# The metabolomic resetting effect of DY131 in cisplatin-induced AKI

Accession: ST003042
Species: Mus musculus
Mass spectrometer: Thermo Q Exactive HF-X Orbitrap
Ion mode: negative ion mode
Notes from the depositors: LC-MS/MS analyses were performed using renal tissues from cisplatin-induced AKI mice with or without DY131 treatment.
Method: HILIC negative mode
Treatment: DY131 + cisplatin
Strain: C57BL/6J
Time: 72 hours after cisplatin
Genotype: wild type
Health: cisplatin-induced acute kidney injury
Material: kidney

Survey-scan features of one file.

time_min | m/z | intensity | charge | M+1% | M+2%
3.62 | 157.122 | 1.2e5 | - | - | -
3.62 | 143.107 | 8.0e4 | - | - | -
3.62 | 296.099 | 4.7e4 | - | - | -
3.63 | 832.513 | 2.0e5 | - | - | -
3.63 | 257.089 | 1.5e5 | - | - | -
3.63 | 303.232 | 1.0e5 | - | - | -
3.63 | 207.050 | 3.2e4 | - | - | -
3.63 | 185.081 | 2.7e4 | - | - | -
3.65 | 231.077 | 2.3e5 | - | - | -
3.65 | 460.282 | 2.1e5 | - | - | -
3.65 | 781.502 | 1.6e5 | - | - | -
3.65 | 151.060 | 1.4e5 | - | - | -
3.65 | 138.018 | 1.1e5 | - | - | -
3.65 | 74.024 | 7.6e4 | - | - | -
3.65 | 242.139 | 7.4e4 | - | - | -
3.65 | 146.024 | 5.6e4 | - | - | -
3.65 | 461.248 | 4.8e4 | - | - | -
3.66 | 283.264 | 2.2e5 | 1 | 17 | -
3.66 | 621.386 | 1.6e5 | - | - | -
3.66 | 152.034 | 8.9e4 | - | - | -
3.66 | 437.074 | 4.5e4 | - | - | -
3.68 | 780.482 | 1.2e5 | - | - | -
3.69 | 476.278 | 2.3e5 | - | - | -
3.69 | 568.361 | 2.1e5 | - | - | -
3.69 | 110.035 | 8.9e4 | - | - | -
3.69 | 462.255 | 6.6e4 | - | - | -
3.71 | 788.545 | 2.4e5 | 1 | 37 | -
3.71 | 197.056 | 9.0e4 | - | - | -
3.71 | 297.243 | 6.3e4 | - | - | -
3.71 | 206.154 | 4.9e4 | - | - | -
3.71 | 282.251 | 4.6e4 | - | - | -
3.71 | 91.029 | 3.4e4 | - | - | -
3.72 | 530.300 | 2.5e5 | - | - | -
3.72 | 758.499 | 2.0e5 | 1 | 51 | -
3.72 | 596.357 | 1.2e5 | - | - | -
3.72 | 409.235 | 9.9e4 | - | - | -
3.72 | 325.089 | 7.5e4 | - | - | -
3.72 | 179.037 | 4.8e4 | - | - | -
3.72 | 233.154 | 4.3e4 | - | - | -
3.74 | 501.281 | 2.0e5 | - | - | -
3.74 | 146.027 | 1.7e5 | - | - | -
3.74 | 552.332 | 1.1e5 | - | - | -
3.74 | 760.512 | 9.3e4 | - | - | -
3.75 | 212.092 | 2.4e5 | - | - | -
3.75 | 183.076 | 5.6e4 | - | - | -
3.77 | 158.909 | 3.3e4 | - | - | -
3.78 | 84.044 | 1.5e5 | - | - | -
3.78 | 219.038 | 3.1e4 | - | - | -
3.78 | 259.013 | 3.0e4 | - | - | -
3.80 | 202.107 | 1.1e5 | - | - | -
3.80 | 105.018 | 3.1e4 | - | - | -
3.80 | 136.862 | 2.2e4 | - | - | -
3.81 | 156.990 | 1.4e5 | - | - | -
3.81 | 132.867 | 8.1e4 | - | - | -
3.81 | 149.968 | 6.0e4 | - | - | -
3.81 | 223.798 | 4.5e4 | - | - | -
3.81 | 225.018 | 4.1e4 | - | - | -
3.81 | 94.029 | 3.8e4 | - | - | -
3.83 | 253.217 | 6.2e4 | - | - | -
3.83 | 103.980 | 5.8e4 | - | - | -
3.83 | 240.035 | 2.7e4 | - | - | -
3.84 | 146.965 | 8.6e4 | - | - | -
3.84 | 80.964 | 3.1e4 | - | - | -
3.84 | 298.070 | 3.0e4 | - | - | -
3.84 | 228.992 | 2.5e4 | - | - | -
3.88 | 584.393 | 2.5e5 | - | - | -
3.89 | 130.086 | 6.7e4 | - | - | -
3.89 | 143.107 | 6.5e4 | - | - | -
3.91 | 95.951 | 1.8e5 | - | - | -
3.91 | 177.990 | 1.4e5 | - | - | -
3.91 | 74.023 | 1.0e5 | - | - | -
3.91 | 96.959 | 8.6e4 | - | - | -
3.92 | 159.029 | 1.1e5 | - | - | -
3.92 | 124.039 | 8.3e4 | - | - | -
3.94 | 214.021 | 2.5e5 | - | - | -
3.94 | 186.112 | 2.2e5 | - | - | -
3.95 | 92.024 | 1.8e5 | - | - | -
3.95 | 105.978 | 1.6e5 | - | - | -
3.95 | 196.001 | 1.1e5 | - | - | -
3.95 | 114.001 | 1.0e5 | - | - | -
3.95 | 200.092 | 8.3e4 | - | - | -
3.97 | 131.993 | 2.6e5 | - | - | -
3.97 | 573.109 | 1.5e5 | - | - | -
3.97 | 157.122 | 1.5e5 | - | - | -
3.97 | 126.030 | 9.5e4 | - | - | -
4.01 | 71.013 | 9.6e4 | - | - | -
4.03 | 247.013 | 1.4e5 | - | - | -
4.06 | 249.078 | 1.9e5 | - | - | -
4.07 | 162.022 | 4.8e4 | - | - | -
4.10 | 131.070 | 1.7e5 | - | - | -
4.10 | 158.081 | 4.0e4 | - | - | -
4.12 | 185.042 | 1.5e5 | - | - | -
4.12 | 193.071 | 1.3e5 | - | - | -
4.12 | 177.039 | 6.6e4 | - | - | -
4.12 | 227.201 | 5.8e4 | - | - | -
4.12 | 169.061 | 4.9e4 | - | - | -
4.12 | 811.531 | 4.0e4 | - | - | -
4.13 | 145.049 | 9.1e4 | - | - | -
4.15 | 144.011 | 2.5e5 | - | - | -
4.15 | 99.007 | 1.4e5 | - | - | -
4.15 | 148.039 | 5.5e4 | - | - | -
4.15 | 303.232 | 5.1e4 | - | - | -
4.16 | 129.018 | 8.4e4 | - | - | -
4.16 | 206.154 | 4.0e4 | - | - | -
4.18 | 114.018 | 8.1e4 | - | - | -
4.18 | 254.015 | 6.9e4 | - | - | -
4.18 | 249.078 | 6.1e4 | - | - | -
4.18 | 197.092 | 3.7e4 | - | - | -
4.18 | 236.004 | 2.5e4 | - | - | -
4.19 | 554.077 | 6.2e4 | - | - | -
4.19 | 89.255 | 3.8e4 | - | - | -
4.19 | 211.081 | 3.3e4 | - | - | -
4.21 | 216.124 | 2.0e5 | - | - | -
4.21 | 186.076 | 1.1e5 | - | - | -
4.21 | 468.102 | 1.1e5 | - | - | -
4.21 | 113.034 | 8.2e4 | - | - | -
4.22 | 215.073 | 2.0e5 | - | - | -
4.22 | 450.092 | 9.3e4 | - | - | -
4.22 | 302.055 | 7.9e4 | - | - | -
4.22 | 177.979 | 7.8e4 | - | - | -
4.22 | 73.028 | 5.2e4 | - | - | -
4.22 | 225.168 | 2.5e4 | - | - | -
4.22 | 140.034 | 2.0e4 | - | - | -
4.24 | 214.107 | 1.6e5 | - | - | -
4.24 | 94.029 | 4.2e4 | - | - | -
4.24 | 297.243 | 2.7e4 | - | - | -
4.24 | 212.092 | 1.4e4 | - | - | -
4.26 | 261.007 | 2.1e5 | - | - | -
4.26 | 149.045 | 2.3e4 | - | - | -
4.27 | 79.956 | 8.2e4 | - | - | -
4.27 | 149.968 | 3.6e4 | - | - | -
4.29 | 218.006 | 5.7e4 | - | - | -
4.29 | 146.023 | 4.7e4 | - | - | -
4.29 | 290.001 | 4.3e4 | - | - | -
4.29 | 93.008 | 3.4e4 | - | - | -
4.30 | 146.965 | 1.7e5 | - | - | -
4.30 | 158.045 | 1.4e5 | - | - | -
4.30 | 102.026 | 1.3e5 | - | - | -
4.30 | 194.045 | 5.4e4 | - | - | -
4.30 | 159.029 | 3.2e4 | - | - | -
4.33 | 568.268 | 9.0e4 | - | - | -
4.33 | 109.039 | 7.3e4 | - | - | -
4.35 | 242.077 | 2.0e5 | - | - | -
4.35 | 129.029 | 1.9e5 | - | - | -
4.35 | 86.024 | 7.5e4 | - | - | -
4.35 | 203.022 | 4.0e4 | - | - | -
4.35 | 185.056 | 3.1e4 | - | - | -
4.35 | 234.975 | 2.3e4 | - | - | -
4.36 | 174.076 | 9.1e4 | - | - | -
4.38 | 110.035 | 7.8e4 | - | - | -
4.38 | 218.041 | 5.2e4 | - | - | -
4.38 | 260.150 | 4.1e4 | - | - | -
4.38 | 297.152 | 2.2e4 | - | - | -
4.38 | 250.144 | 2.2e4 | - | - | -
4.40 | 177.033 | 1.8e5 | - | - | -
4.40 | 643.286 | 1.8e5 | 1 | 33 | -
4.40 | 153.029 | 1.0e5 | - | - | -
4.40 | 235.072 | 7.0e4 | - | - | -
4.40 | 405.048 | 5.2e4 | - | - | -
4.40 | 306.057 | 5.1e4 | - | - | -
4.40 | 200.092 | 4.1e4 | - | - | -
4.40 | 225.149 | 3.6e4 | - | - | -
4.41 | 520.268 | 7.7e4 | - | - | -
4.41 | 423.058 | 7.3e4 | - | - | -
4.41 | 199.071 | 4.7e4 | - | - | -
4.41 | 319.139 | 2.1e4 | - | - | -
4.43 | 116.933 | 2.4e5 | - | - | -
4.43 | 96.959 | 1.5e5 | - | - | -
4.43 | 230.102 | 1.3e5 | - | - | -
4.43 | 114.001 | 7.7e4 | - | - | -
4.43 | 191.979 | 3.8e4 | - | - | -
4.43 | 208.027 | 2.9e4 | - | - | -
4.43 | 172.957 | 2.9e4 | - | - | -
4.43 | 82.953 | 2.8e4 | - | - | -
4.43 | 163.017 | 2.3e4 | - | - | -
4.43 | 145.013 | 1.9e4 | - | - | -
4.44 | 74.024 | 2.5e4 | - | - | -
4.44 | 160.039 | 2.4e4 | - | - | -
4.46 | 230.996 | 1.1e5 | - | - | -
4.46 | 202.107 | 1.1e5 | - | - | -
4.46 | 129.018 | 7.5e4 | - | - | -
4.46 | 307.103 | 5.7e4 | - | - | -
4.46 | 264.073 | 3.0e4 | - | - | -
4.46 | 209.023 | 1.6e4 | - | - | -
4.47 | 595.288 | 1.9e5 | 1 | 32 | -
4.47 | 437.268 | 3.3e4 | - | - | -
4.47 | 193.994 | 1.9e4 | - | - | -
4.49 | 144.029 | 1.2e5 | - | - | -
4.49 | 522.283 | 7.6e4 | - | - | -
4.49 | 216.087 | 1.5e4 | - | - | -
4.49 | 219.175 | 1.4e4 | - | - | -
4.50 | 206.048 | 1.1e5 | - | - | -
4.50 | 112.987 | 9.0e4 | - | - | -
4.50 | 126.018 | 8.5e4 | - | - | -
4.50 | 170.045 | 3.4e4 | - | - | -
4.50 | 162.055 | 2.6e4 | - | - | -
4.50 | 214.832 | 1.8e4 | - | - | -
4.52 | 88.039 | 2.6e5 | - | - | -
4.52 | 82.029 | 2.0e4 | - | - | -
4.52 | 184.061 | 1.3e4 | - | - | -
